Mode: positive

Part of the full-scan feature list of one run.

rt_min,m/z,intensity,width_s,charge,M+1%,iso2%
4.74,655.194,2.2e1,4,-,-,-
4.74,142.971,6.1e0,5,-,-,-
4.75,112.020,1.3e1,5,-,-,-
4.76,130.972,3.3e1,18,-,-,-
4.77,111.023,3.5e1,26,-,-,-
4.77,478.121,6.1e0,4,-,-,-
4.78,102.094,1.9e1,10,-,-,-
4.78,182.989,1.8e1,5,-,-,-
4.78,149.963,5.1e0,4,-,-,-
4.79,595.173,4.3e1,9,-,-,-
4.80,577.173,3.6e1,13,-,-,-
4.81,207.073,2.3e1,3,-,-,-
4.81,115.964,9.1e0,3,-,-,-
4.84,165.062,2.7e1,3,-,-,-
4.84,823.221,2.6e1,5,-,-,-
4.85,854.138,3.5e1,4,-,-,-
4.85,821.204,4.1e0,5,-,-,-
4.85,795.144,4.3e1,3,-,-,-
4.85,800.217,2.2e1,5,-,-,-
4.85,833.232,1.8e1,3,-,-,-
4.85,679.100,1.4e1,4,-,-,-
4.86,648.093,2.9e1,4,-,-,-
4.86,797.684,2.7e1,3,2,112,-
4.86,809.171,2.3e1,4,-,-,-
4.86,782.676,2.0e1,4,-,-,-
4.87,624.285,9.1e0,4,-,-,-
4.87,755.184,9.1e0,2,-,-,-
4.87,444.122,8.1e0,3,-,-,-
4.87,768.243,5.2e0,5,-,-,-
4.88,770.232,3.8e1,3,-,-,-
4.88,651.098,1.3e1,2,-,-,-
4.89,793.210,4.5e1,3,-,-,-
4.89,870.136,1.2e1,2,-,-,-
4.90,625.188,3.7e1,4,-,-,-
4.90,112.022,1.5e1,7,-,-,-
4.90,112.962,8.1e0,6,-,-,-
4.90,947.324,4.1e0,3,-,-,-
4.91,509.133,3.0e1,2,-,-,-
4.92,595.182,3.4e1,3,-,-,-
4.92,155.005,3.0e1,7,-,-,-
4.92,663.817,1.1e1,3,-,-,-
4.92,114.977,6.6e0,8,-,-,-
4.93,102.097,2.7e1,8,-,-,-
4.93,201.017,1.6e1,7,-,-,-
4.93,115.970,1.5e1,7,-,-,-
4.93,505.129,4.4e0,4,-,-,-
4.94,112.025,1.3e1,7,-,-,-
4.94,117.970,8.1e0,4,-,-,-
4.96,607.168,5.1e0,5,-,-,-
4.96,130.972,3.5e1,17,-,-,-
4.96,273.173,1.7e1,4,-,-,-
4.96,469.071,4.1e0,6,-,-,-
4.98,128.959,3.6e1,22,-,-,-
4.98,149.961,5.1e0,4,-,-,-
4.99,186.965,2.1e1,10,-,-,-
4.99,185.993,1.4e1,7,-,-,-
5.00,100.511,9.1e0,8,-,-,-
5.00,142.962,6.1e0,5,-,-,-
5.01,671.207,3.2e1,4,-,-,-
5.01,155.009,2.9e1,6,-,-,-
5.02,510.239,2.3e1,2,-,-,-
5.02,493.139,1.7e1,3,-,-,-
5.04,182.987,2.1e1,3,-,-,-
5.04,115.969,1.5e1,5,-,-,-
5.04,172.000,8.1e0,3,-,-,-
5.05,107.074,7.1e0,9,-,-,-
5.05,241.889,6.1e0,4,-,-,-
5.07,110.023,1.4e1,6,-,-,-
5.08,102.097,2.8e1,28,-,-,-
5.09,442.234,9.1e0,4,-,-,-
5.10,111.526,6.1e0,4,-,-,-
5.11,155.007,3.0e1,3,-,-,-
5.11,114.973,7.1e0,6,-,-,-
5.11,113.017,4.1e0,5,-,-,-
5.12,743.233,4.4e1,4,-,-,-
5.12,127.048,9.1e0,3,-,-,-
5.13,596.173,2.3e1,4,-,-,-
5.13,301.079,5.1e0,2,-,-,-
5.15,100.510,8.1e0,6,-,-,-
5.15,671.203,6.1e0,4,-,-,-
5.17,799.183,3.1e1,3,-,-,-
5.17,588.337,2.6e1,3,-,-,-
5.18,158.007,1.1e1,4,-,-,-
5.18,155.009,2.6e1,3,-,-,-
5.19,434.133,3.8e1,4,-,-,-
5.22,357.153,2.1e1,3,-,-,-
5.22,139.967,1.3e1,4,-,-,-
5.23,169.978,1.0e1,2,-,-,-
5.23,769.180,1.0e1,7,-,-,-
5.23,107.079,7.1e0,5,-,-,-
5.23,102.019,5.5e0,3,-,-,-
5.24,201.017,2.4e1,7,-,-,-
5.24,123.051,1.1e1,4,-,-,-
5.25,149.027,1.2e1,4,-,-,-
5.26,114.971,1.0e1,7,-,-,-
5.26,534.259,8.7e0,3,-,-,-
5.28,771.233,3.2e1,4,-,-,-
5.28,525.137,3.1e1,4,-,-,-
5.29,757.207,3.7e1,3,-,-,-
5.29,354.104,2.8e1,3,-,-,-
5.29,1532.352,1.5e1,2,-,-,-
5.29,831.184,1.2e1,6,-,-,-
5.29,121.129,8.1e0,5,-,-,-
5.29,101.066,7.1e0,3,-,-,-
5.29,343.111,4.1e0,6,-,-,-
5.31,830.192,3.4e1,5,-,-,-
5.31,590.080,2.3e1,2,-,-,-
5.31,102.092,2.2e1,4,-,-,-
5.34,214.189,3.0e1,4,-,-,-
5.34,100.014,5.1e0,3,-,-,-
5.34,133.107,4.2e1,3,-,-,-
5.34,192.151,8.1e0,3,-,-,-
5.35,112.018,2.0e1,3,-,-,-
5.36,110.025,1.8e1,7,-,-,-
5.38,158.010,8.1e0,6,-,-,-
5.39,786.265,5.1e0,4,-,-,-
5.41,115.971,1.2e1,11,-,-,-
5.41,142.969,1.1e1,4,-,-,-
5.42,139.968,1.0e1,7,-,-,-
5.45,660.212,1.8e1,4,-,-,-
5.46,112.956,6.1e0,4,-,-,-
5.47,182.987,1.8e1,3,-,-,-
5.47,110.018,1.2e1,6,-,-,-
5.49,744.212,1.5e1,5,-,-,-
5.49,463.119,7.1e0,4,-,-,-
5.50,833.257,2.3e1,4,-,-,-
5.50,169.984,9.1e0,9,-,-,-
5.51,745.209,3.5e1,5,-,-,-
5.51,201.014,2.1e1,2,-,-,-
5.51,111.523,6.1e0,5,-,-,-
5.52,680.217,1.1e1,4,-,-,-
5.52,139.967,1.0e1,4,-,-,-
5.52,711.211,7.1e0,6,-,-,-
5.53,671.196,1.4e1,3,-,-,-
5.53,139.995,7.1e0,5,-,-,-
5.54,714.216,2.3e1,2,-,-,-
5.54,114.975,8.1e0,5,-,-,-
5.55,156.973,8.1e0,3,-,-,-
5.56,715.192,2.6e1,4,-,-,-
5.56,803.234,1.0e1,3,-,-,-
5.56,802.254,2.7e1,3,-,-,-
5.56,171.996,1.7e1,3,-,-,-
5.57,130.974,4.2e1,9,-,-,-
5.57,100.514,1.3e1,10,-,-,-
5.57,112.963,6.8e0,9,-,-,-
5.57,772.219,6.1e0,3,-,-,-
5.60,155.004,4.2e1,20,-,-,-
5.60,182.992,2.5e1,6,-,-,-
5.60,112.021,2.1e1,10,-,-,-
5.61,186.964,2.4e1,4,-,-,-
5.61,169.987,1.4e1,6,-,-,-
5.63,130.014,6.1e0,4,-,-,-
5.64,102.095,2.7e1,19,-,-,-
5.64,149.952,9.7e0,7,-,-,-
5.64,117.962,7.2e0,5,-,-,-
5.65,599.317,2.5e1,4,-,-,-
5.66,803.235,2.4e1,3,-,-,-
5.67,319.092,4.1e1,4,-,-,-
5.67,803.253,2.2e1,4,-,-,-
5.68,567.178,3.7e1,4,-,-,-
5.70,100.013,5.1e0,8,-,-,-
5.71,201.013,3.0e1,12,-,-,-
5.71,111.521,8.1e0,8,-,-,-
5.72,112.016,2.2e1,3,-,-,-
5.72,285.173,1.7e1,5,-,-,-
5.72,671.220,8.1e0,3,-,-,-
5.72,130.018,5.1e0,5,-,-,-
5.72,579.153,2.1e1,4,-,-,-
5.72,493.144,1.4e1,3,-,-,-
5.73,772.226,2.6e1,4,1,38,-
5.73,139.973,1.4e1,5,-,-,-
5.74,236.178,1.0e1,3,-,-,-
5.74,207.162,9.1e0,2,-,-,-
5.75,100.510,1.3e1,4,-,-,-
5.75,102.513,4.1e0,6,-,-,-
5.76,213.164,1.6e1,3,-,-,-
5.78,331.086,3.2e1,3,-,-,-
5.78,115.968,1.4e1,8,-,-,-
5.78,110.025,1.4e1,5,-,-,-
5.78,172.000,9.1e0,4,-,-,-
5.78,821.295,6.1e0,7,-,-,-
5.79,186.966,3.0e1,10,-,-,-
5.80,155.010,4.1e1,4,-,-,-
5.80,140.960,7.1e0,3,-,-,-
5.80,330.087,6.1e0,3,-,-,-
5.81,100.512,1.2e1,14,-,-,-
5.82,468.254,3.6e1,3,-,-,-
5.82,158.005,1.2e1,7,-,-,-
5.83,111.523,6.1e0,10,-,-,-
5.83,219.109,2.0e1,4,-,-,-
5.83,137.993,5.1e0,5,-,-,-
5.84,102.098,2.7e1,3,-,-,-
5.84,111.991,1.6e1,5,-,-,-
5.85,142.961,1.0e1,6,-,-,-
5.89,233.989,1.6e1,4,-,-,-
5.89,121.034,2.1e1,3,-,-,-
5.89,234.984,8.1e0,4,-,-,-
5.89,102.024,5.1e0,4,-,-,-
5.90,237.965,4.3e1,5,-,-,-
5.90,102.096,2.5e1,23,-,-,-
